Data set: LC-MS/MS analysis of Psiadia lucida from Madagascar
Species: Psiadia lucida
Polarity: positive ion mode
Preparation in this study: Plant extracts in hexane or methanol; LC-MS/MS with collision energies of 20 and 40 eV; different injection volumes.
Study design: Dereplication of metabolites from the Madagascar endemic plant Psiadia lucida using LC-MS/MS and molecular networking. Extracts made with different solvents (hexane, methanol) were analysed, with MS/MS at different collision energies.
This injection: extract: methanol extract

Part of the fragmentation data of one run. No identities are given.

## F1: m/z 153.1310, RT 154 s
56.964 100
108.959 87
123.013 71
126.969 57
55.054 36
97.008 36
72.937 26
116.966 25
91.054 23
55.934 21
125.961 20
136.087 18
125.011 16
67.055 16
45.034 16
136.953 15
100.947 14
79.053 13

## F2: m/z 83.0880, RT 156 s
56.965 100
55.935 32
71.951 14

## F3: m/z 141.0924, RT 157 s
56.965 100
55.054 16
108.958 11
97.007 8
116.966 7
110.997 7
126.969 7
92.985 5
74.976 4

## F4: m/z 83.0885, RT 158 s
56.965 100
55.934 30
71.951 21
56.935 5
65.924 5
74.972 5
77.009 5

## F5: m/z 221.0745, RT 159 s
56.965 100
138.991 75
84.960 39
105.070 25
91.054 22
67.054 22
120.981 22
55.054 20
153.006 16
108.957 16
119.086 15
95.085 13
79.054 12
126.968 12
193.013 11
93.069 10
57.069 10
129.068 10

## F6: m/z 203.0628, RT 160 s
138.991 100
56.965 78
84.959 65
120.981 28
108.958 24
91.054 21
174.984 13
92.985 13
126.969 12
110.996 11
71.952 11
55.935 10
97.008 10
55.054 10
102.971 10
79.054 10
125.959 10
125.984 9

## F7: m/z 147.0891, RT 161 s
62.929 100
97.007 75
56.049 51
64.927 47
98.950 38
99.091 35
56.965 34
70.065 28
99.003 23
100.948 21
91.054 10
88.075 8
108.958 8
58.065 7
100.094 7
65.038 6
84.068 5
117.013 5

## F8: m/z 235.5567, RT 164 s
89.038 100
135.044 85
56.965 69
163.039 63
117.033 52
161.012 27
179.022 27
145.028 23
143.001 20
124.991 18
58.960 14
203.022 13
107.049 13
79.054 12
138.991 10
203.938 9
90.041 8
204.947 8

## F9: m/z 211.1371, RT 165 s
138.991 100
56.965 74
91.054 62
84.960 47
90.902 37
105.070 32
120.980 32
144.935 29
81.070 28
95.049 24
93.069 24
45.034 23
79.054 22
55.054 18
107.086 17
174.984 16
115.054 16
133.102 16

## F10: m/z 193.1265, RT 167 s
64.927 100
123.964 78
107.049 65
56.965 55
100.948 32
91.054 25
62.929 23
116.965 20
135.043 18
45.034 15
94.040 13
150.031 12
115.054 12
53.039 12
74.930 12
121.965 11
105.070 11
103.053 10

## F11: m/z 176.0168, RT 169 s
91.054 100
56.965 75
97.007 48
115.054 40
146.932 25
138.991 24
108.958 19
92.901 19
74.930 16
110.996 15
55.934 14
126.968 14
84.959 12
144.936 10
92.985 9
79.054 9
90.903 8
71.952 8

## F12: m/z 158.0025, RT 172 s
97.007 100
108.958 28
55.934 16
126.969 15
125.961 9
56.965 8
74.931 5
90.948 5
72.937 5
70.065 4

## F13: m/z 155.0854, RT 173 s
97.007 100
56.965 15
74.931 13
108.958 8
146.973 4

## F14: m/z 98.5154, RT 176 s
55.934 100
56.965 94
62.990 51
90.948 34
57.935 26
86.993 21
92.985 15
74.974 10
81.939 10
95.008 10
59.930 9
44.979 8
95.999 8
90.000 8
54.035 7
83.087 7
60.959 6
51.022 6

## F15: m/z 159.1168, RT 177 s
97.007 100
108.958 26
126.968 14
55.934 14
125.961 10
56.965 8
90.948 6
74.931 6
72.937 5
70.064 4

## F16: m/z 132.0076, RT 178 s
97.007 100
56.965 17
62.929 13
99.003 9
45.033 6
70.065 5
56.049 5
98.951 5
78.997 4
108.958 4

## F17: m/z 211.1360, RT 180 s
138.990 100
56.965 69
91.054 49
144.935 42
105.070 42
90.903 39
84.959 37
121.064 29
79.054 27
120.980 23
67.054 22
45.034 22
109.066 21
119.085 20
93.070 20
81.069 19
145.066 19
117.071 16

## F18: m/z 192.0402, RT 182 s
62.929 100
121.966 79
64.927 50
98.950 37
56.965 36
107.049 35
123.964 34
91.054 17
100.948 14
116.967 13
74.931 10
144.934 9
58.066 9
58.961 9
126.970 8
122.035 8
138.991 8
97.007 8

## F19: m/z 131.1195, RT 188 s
97.007 100
56.965 13
55.935 11
99.003 9
62.929 6
56.050 5
70.065 5
85.077 4
108.958 4

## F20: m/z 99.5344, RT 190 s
56.965 100
55.934 49
97.007 43
62.990 42
95.999 14
57.935 11
44.979 9
74.975 9
95.019 8
86.993 6
46.996 6
71.951 6
97.028 5
72.936 5
56.049 5
58.961 5
90.948 5
59.930 5

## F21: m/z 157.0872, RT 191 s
97.007 100
108.958 26
126.969 15
55.934 14
56.965 10
125.961 9
74.931 7
72.937 6
90.948 5
70.065 5

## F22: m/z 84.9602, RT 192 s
56.965 100
71.951 62
55.934 61
74.976 10
83.060 6
79.972 4

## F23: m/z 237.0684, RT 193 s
56.965 100
203.938 87
58.960 78
138.991 73
84.959 67
91.054 58
204.947 49
105.069 33
81.070 25
93.069 25
79.053 25
107.085 25
55.054 25
120.982 24
55.934 23
108.958 22
115.054 21
121.064 20

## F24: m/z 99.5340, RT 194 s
56.965 100
55.935 48
97.007 43
62.990 23
57.935 11
92.985 10
72.937 7
77.987 7
90.950 6
59.930 5
88.023 5
96.000 5
86.993 5
74.974 5
46.994 4
87.990 4
58.064 4
69.033 4

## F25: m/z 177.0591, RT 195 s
91.054 100
56.965 71
115.054 68
97.008 41
174.984 17
146.932 16
92.901 13
65.038 12
138.992 11
53.039 11
108.959 11
74.931 10
103.054 10
92.985 10
84.959 8
116.061 7
117.056 7
125.983 6

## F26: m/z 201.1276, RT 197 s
55.934 100
108.958 92
97.007 71
85.076 60
125.961 59
126.969 55
56.965 47
91.054 44
138.991 33
72.937 22
146.961 19
84.959 19
79.054 18
90.948 18
123.946 17
174.985 15
125.003 14
81.071 13

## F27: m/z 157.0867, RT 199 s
97.007 100
108.958 24
126.968 14
55.934 11
125.961 9
56.965 7
74.931 6
90.947 5
72.936 4

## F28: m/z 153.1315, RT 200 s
123.014 100
56.965 87
108.958 48
126.969 37
97.007 25
91.055 22
116.966 21
65.039 21
100.948 17
72.938 16
53.039 15
45.034 13
95.018 13
136.955 13
90.947 12
125.962 12
79.055 11
146.973 11

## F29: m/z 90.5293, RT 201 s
55.934 100
56.965 20
57.935 8
62.989 5
72.937 5
59.930 5

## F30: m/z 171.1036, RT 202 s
97.007 100
56.965 51
144.935 27
90.903 17
138.991 15
89.038 14
150.031 12
125.961 11
115.054 10
84.959 9
91.054 9
71.951 8
99.003 7
150.975 7
126.968 6
108.957 6
55.054 6
120.981 5

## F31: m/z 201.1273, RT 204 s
108.958 100
55.934 99
91.054 74
97.008 66
125.961 62
126.969 61
56.965 50
79.054 38
85.075 32
138.991 25
123.945 21
90.948 20
81.070 20
72.937 19
146.961 19
125.002 16
84.959 16
174.986 15

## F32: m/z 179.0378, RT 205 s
91.054 100
89.038 79
115.054 68
56.965 66
174.984 21
79.055 14
108.958 13
117.033 13
97.007 11
138.992 11
77.038 10
92.057 9
63.023 9
110.996 9
135.044 9
65.039 9
53.039 9
103.054 8

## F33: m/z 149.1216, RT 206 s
56.965 100
97.007 62
64.927 58
59.049 44
99.091 42
56.050 42
70.065 30
123.014 23
45.034 20
100.948 20
110.996 12
99.003 11
58.065 10
92.985 10
89.038 10
91.054 9
116.966 8
108.958 8

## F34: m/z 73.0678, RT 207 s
58.998 100
59.998 85
55.933 62

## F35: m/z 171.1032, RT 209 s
56.965 100
97.007 57
153.007 25
71.952 19
89.038 15
125.983 14
98.975 13
138.992 10
144.934 10
90.903 9
134.997 8
116.985 7
74.975 7
99.004 6
108.958 6
167.023 6
115.054 6
110.996 6

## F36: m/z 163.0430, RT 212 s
56.965 100
89.039 88
116.966 64
138.991 39
137.030 37
97.008 36
91.054 27
79.054 26
125.983 25
84.960 22
63.023 21
115.055 16
71.952 16
80.945 14
108.958 14
153.007 13
45.033 11
107.973 11

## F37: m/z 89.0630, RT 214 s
55.934 100
56.965 23
57.935 14
61.028 12
53.939 9
72.937 8
53.013 8
53.997 6
56.935 4

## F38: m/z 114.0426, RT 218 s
108.958 100
56.965 87
55.934 65
90.947 19
59.930 15
72.937 13
97.008 13
71.952 12
74.931 10
44.980 9
106.963 9
110.997 6
110.958 6
57.934 6
92.986 6
79.974 5
62.930 5
63.942 5

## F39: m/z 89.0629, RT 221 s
55.934 100
56.965 33
61.028 11
57.935 11
72.937 9
53.939 7
53.014 7

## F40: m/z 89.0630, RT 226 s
55.935 100
56.965 32
61.028 10
57.934 9
53.014 8
53.939 7
81.938 6
56.935 4

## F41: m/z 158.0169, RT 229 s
97.007 100
108.958 29
126.969 14
56.965 14
55.934 14
125.961 10
74.931 8
90.948 5
70.065 5
72.937 4

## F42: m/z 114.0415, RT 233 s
108.958 100
55.934 68
56.965 47
97.007 17
90.947 14
72.937 12
59.930 10
62.989 9
71.951 8
74.931 6
92.986 6
110.996 6
106.964 6
110.959 5
88.979 5
57.935 4

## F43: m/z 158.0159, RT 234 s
97.008 100
108.958 24
126.969 17
55.934 15
56.965 12
125.961 10
74.931 8
70.065 6
90.947 6
72.937 6
78.996 4

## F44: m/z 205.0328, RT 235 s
138.991 100
97.007 90
56.965 60
139.018 44
84.960 36
174.985 34
126.968 31
120.980 28
108.958 27
91.054 21
55.935 18
153.007 18
154.965 18
74.931 16
98.975 16
125.003 16
125.983 13
125.961 13

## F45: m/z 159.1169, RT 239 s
97.008 100
108.958 25
126.969 13
55.934 13
56.965 11
125.962 7
90.948 7
74.931 5

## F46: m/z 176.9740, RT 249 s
91.054 100
115.054 79
56.965 76
97.007 44
61.029 31
138.991 19
174.984 17
74.931 15
108.958 14
126.968 14
92.901 13
146.933 13
65.038 12
110.997 10
125.984 9
117.070 9
105.070 8
76.928 8

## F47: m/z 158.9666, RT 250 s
97.007 100
108.958 18
55.934 12
126.969 11
56.965 9
125.961 8
74.931 7
70.065 4

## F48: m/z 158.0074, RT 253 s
97.007 100
108.958 24
55.934 15
126.969 12
74.931 9
125.961 8
56.965 7
90.948 7
72.937 7
70.065 5

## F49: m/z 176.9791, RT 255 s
91.054 100
115.054 79
56.965 67
97.007 47
174.986 23
146.932 18
138.992 16
108.959 15
74.931 15
92.901 14
55.935 11
126.969 11
116.062 10
125.983 9
92.056 8
110.911 8
92.986 8
117.070 8

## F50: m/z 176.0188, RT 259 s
91.054 100
56.965 68
97.007 57
115.054 40
146.933 30
92.901 20
110.996 18
138.991 16
108.959 14
126.970 13
92.986 11
74.931 10
71.951 9
105.069 8
109.977 8
65.041 7
141.971 7
55.934 7

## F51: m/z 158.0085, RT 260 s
97.007 100
108.958 26
55.934 13
126.969 12
125.961 8
56.965 8
74.931 7
90.948 5
70.065 4
72.937 4

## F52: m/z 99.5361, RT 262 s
56.965 100
55.934 52
62.990 27
97.007 24
57.935 18
86.993 15
92.986 9
74.977 8
58.066 8
63.998 7
77.987 6
88.024 6
90.947 6
72.937 5
44.980 5
95.998 4

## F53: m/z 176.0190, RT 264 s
91.054 100
56.965 88
97.007 50
115.055 37
146.932 23
138.990 20
92.900 19
108.958 16
126.969 14
125.982 13
65.039 11
74.932 11
84.959 11
71.951 10
103.054 10
125.960 9
141.970 9
99.003 8

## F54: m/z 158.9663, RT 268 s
97.007 100
108.958 18
126.969 12
55.934 11
125.961 8
56.965 8
74.931 7
72.937 4
90.947 4

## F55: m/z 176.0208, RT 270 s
91.054 100
56.965 90
97.007 59
115.055 39
138.991 24
146.933 22
92.901 20
74.931 20
108.957 14
126.969 12
65.039 12
117.057 11
79.054 10
84.960 10
125.982 10
71.951 9
150.976 9
109.977 9

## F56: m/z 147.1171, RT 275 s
62.929 100
97.007 76
64.927 53
56.049 50
99.092 44
98.950 36
56.965 35
70.065 32
100.948 22
99.003 21
58.066 10
108.958 9
121.966 8
84.069 8
88.075 8
45.033 7
123.964 6
71.951 5

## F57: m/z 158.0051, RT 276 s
97.007 100
108.958 22
126.969 14
55.934 12
125.961 9
56.965 8
74.930 6
90.947 6
72.937 5
78.997 5

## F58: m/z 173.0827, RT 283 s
97.008 100
56.965 25
90.903 25
144.935 20
138.991 18
99.003 13
125.961 11
146.933 10
115.054 9
91.054 9
108.958 8
74.931 8
92.901 7
84.960 6
71.952 6
126.969 6
126.925 6
120.982 5

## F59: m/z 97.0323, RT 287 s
56.965 100
55.934 94
95.019 54
62.989 26
57.935 24
90.947 18
53.940 11
86.995 11
77.988 10
60.000 9
91.947 9
72.936 9
88.978 9
81.936 7
92.985 7
78.012 7
56.049 6
51.940 6

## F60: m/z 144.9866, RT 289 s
62.929 100
56.965 60
64.927 52
97.007 52
56.049 44
99.092 41
98.950 31
70.065 27
99.003 20
100.948 15
71.952 13
125.983 12
138.992 11
121.967 9
84.961 8
58.065 7
107.974 6
88.075 6

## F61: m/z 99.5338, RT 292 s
56.965 100
55.934 38
62.990 35
97.007 28
86.993 12
90.948 10
95.019 8
57.935 8
92.985 6
97.029 5
44.980 5
72.937 4

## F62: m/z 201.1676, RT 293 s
55.934 100
108.958 95
97.007 78
91.054 76
126.969 64
125.962 53
56.965 48
138.992 42
72.938 29
81.069 27
123.946 22
146.962 21
174.984 20
79.053 18
125.003 17
90.947 17
131.974 15
67.054 15

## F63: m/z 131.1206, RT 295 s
97.007 100
62.929 12
56.965 11
99.003 9
45.034 7
55.934 7
56.049 6
70.066 5
85.076 4

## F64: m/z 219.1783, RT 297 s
56.965 100
138.992 64
105.070 56
91.054 45
84.959 21
110.996 20
119.086 19
152.024 19
79.054 19
69.069 17
115.054 17
93.070 17
117.069 15
193.014 15
130.076 15
129.069 14
131.086 14
74.931 14

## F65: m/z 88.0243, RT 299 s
55.934 100
56.965 30
72.937 6
57.935 6

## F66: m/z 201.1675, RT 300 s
108.959 100
97.008 84
55.934 82
91.054 59
125.961 56
126.969 54
56.965 51
138.992 50
90.948 24
81.069 24
174.986 20
72.937 20
123.946 18
176.982 18
79.054 17
53.039 17
125.002 16
84.959 16

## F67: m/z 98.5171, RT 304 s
55.935 100
62.990 96
56.964 92
86.993 46
57.935 25
63.999 25
97.007 23
44.979 21
90.951 20
74.976 16
95.019 13
92.986 12
71.952 10
56.934 9
77.988 8
45.033 8
67.042 8
96.995 8

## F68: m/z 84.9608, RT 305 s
56.965 100
71.952 49
55.934 36
79.973 24
74.975 18
53.002 7
60.957 7
51.940 7

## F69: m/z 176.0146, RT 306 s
91.054 100
56.965 93
97.007 57
115.054 40
74.931 32
146.932 27
138.991 23
92.986 18
92.901 17
84.960 16
126.969 13
128.962 13
152.022 12
105.071 11
108.958 10
103.055 10
65.038 10
110.995 9

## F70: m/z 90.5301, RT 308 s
55.934 100
56.965 36
57.934 14
72.936 7
53.939 4
62.928 4

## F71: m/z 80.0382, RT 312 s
56.965 100
46.995 65
44.980 34
55.935 22
63.999 19
62.989 17
48.991 9
53.937 8
47.983 7
47.968 5

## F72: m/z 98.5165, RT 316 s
56.965 100
55.934 51
62.990 28
86.993 19
97.007 15
74.974 10
90.948 9
77.987 9
59.930 8
57.936 8
72.937 8
95.999 7
44.979 5
71.951 5
63.997 5
81.938 4
87.005 4

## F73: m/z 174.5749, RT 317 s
97.007 100
56.965 80
144.935 70
90.903 57
99.003 32
138.991 30
146.932 29
91.054 24
74.931 24
92.900 22
108.959 19
84.960 15
126.924 15
115.055 13
152.023 12
122.019 12
55.934 12
125.985 11

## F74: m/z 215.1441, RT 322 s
138.991 100
56.965 83
85.076 80
144.935 50
90.902 38
57.070 36
120.980 33
84.960 32
91.054 28
174.984 25
105.069 22
146.931 21
92.900 21
74.930 20
152.023 18
166.955 17
126.924 17
93.069 16
